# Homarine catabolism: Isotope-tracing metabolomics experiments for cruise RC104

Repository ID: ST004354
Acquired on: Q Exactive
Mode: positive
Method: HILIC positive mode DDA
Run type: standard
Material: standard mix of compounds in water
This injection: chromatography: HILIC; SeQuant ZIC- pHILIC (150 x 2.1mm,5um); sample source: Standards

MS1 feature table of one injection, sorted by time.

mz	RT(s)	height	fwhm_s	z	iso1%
75.0941	657	6.7e3	23	-	-
115.0590	658	1.4e4	25	-	-
139.0502	658	6.1e3	11	-	-
139.0282	660	7.6e3	11	-	-
161.1284	660	7.0e3	27	-	-
525.8935	660	6.4e3	14	-	-
226.0214	661	2.0e4	162	-	-
220.9195	661	1.9e4	30	-	-
222.9525	661	1.3e4	48	-	-
125.0470	661	7.1e3	26	-	-
498.9507	661	7.1e3	11	-	-
243.2067	661	6.9e3	24	-	-
143.0665	661	6.4e3	20	-	-
243.0164	661	6.0e3	16	-	-
345.9157	662	1.0e4	80	-	-
160.0124	662	8.8e3	58	-	-
114.9556	662	8.4e3	65	-	-
140.0375	662	8.2e3	11	-	-
256.9755	662	7.9e3	10	-	-
495.8830	662	6.7e3	11	-	-
222.0241	664	1.4e4	87	-	-
666.1318	664	1.1e4	13	-	-
434.9295	664	1.1e4	39	-	-
164.0535	664	1.0e4	7	-	-
398.9674	664	9.4e3	163	-	-
134.0964	664	8.0e3	14	-	-
362.9273	664	7.7e3	21	-	-
240.9856	664	7.5e3	24	-	-
523.8956	665	1.2e4	28	-	-
163.9560	665	8.6e3	13	-	-
184.0568	665	7.6e3	10	-	-
95.0496	667	2.5e4	27	-	-
123.0318	667	1.9e4	7	-	-
271.0080	667	1.5e4	71	-	-
453.9740	667	1.3e4	221	-	-
279.0012	667	9.7e3	31	-	-
165.0509	667	7.7e3	10	-	-
112.0874	667	7.6e3	71	-	-
136.9498	667	7.6e3	17	-	-
135.1016	667	7.4e3	60	-	-
72.0776	667	6.8e3	23	-	-
240.1423	667	6.6e3	29	-	-
74.0930	667	6.0e3	7	-	-
186.1852	667	6.0e3	13	-	-
244.9344	668	1.3e4	20	-	-
225.9841	668	1.2e4	86	-	-
261.1433	668	8.4e3	23	-	-
324.2168	668	7.9e3	41	-	-
336.3258	668	7.7e3	37	-	-
159.0077	668	7.7e3	19	-	-
141.1135	668	7.3e3	26	-	-
304.9929	668	7.1e3	17	-	-
254.9656	670	1.2e4	31	-	-
99.1002	670	6.7e3	20	-	-
122.6886	670	6.0e3	11	-	-
200.0422	671	1.8e4	251	-	-
501.9136	671	1.2e4	77	-	-
84.0814	671	5.8e3	13	-	-
396.9700	672	2.3e4	80	-	-
202.9216	672	8.2e3	16	-	-
345.9416	672	7.8e3	10	-	-
260.9119	672	6.4e3	23	-	-
101.0795	672	6.4e3	16	-	-
202.9180	672	6.3e3	23	-	-
229.1990	672	6.2e3	26	-	-
167.1542	672	6.0e3	19	-	-
512.8951	674	8.8e3	25	-	-
126.0350	674	7.1e3	19	-	-
206.1023	675	8.1e3	77	-	-
358.2010	675	8.0e3	17	-	-
179.1624	677	8.0e3	13	-	-
206.9340	677	7.6e3	19	-	-
146.0924	677	5.9e3	17	-	-
108.0117	678	1.1e4	15	-	-
275.1752	678	6.2e3	14	-	-
173.1284	678	6.0e3	16	-	-
231.0450	680	1.7e4	15	-	-
204.9954	680	1.5e4	14	-	-
288.9983	680	1.1e4	17	-	-
290.0322	680	9.7e3	14	-	-
294.9878	680	8.5e3	9	-	-
95.0860	680	8.4e3	30	-	-
414.9603	680	7.5e3	15	-	-
164.0336	680	6.5e3	30	-	-
302.9783	681	1.4e4	15	-	-
127.0208	681	1.3e4	11	-	-
262.9859	681	1.2e4	18	-	-
187.9838	681	1.0e4	20	-	-
157.0972	681	9.1e3	24	-	-
286.2123	681	8.3e3	15	-	-
121.9581	681	6.7e3	33	-	-
171.0798	683	1.1e4	11	-	-
74.1012	683	8.2e3	65	-	-
72.0853	683	7.9e3	59	-	-
304.0124	684	2.3e4	18	-	-
123.0312	684	2.1e4	7	-	-
244.9879	684	1.9e4	15	-	-
277.0964	684	1.8e4	13	-	-
169.9858	684	1.7e4	18	-	-
376.0144	684	1.7e4	20	-	-
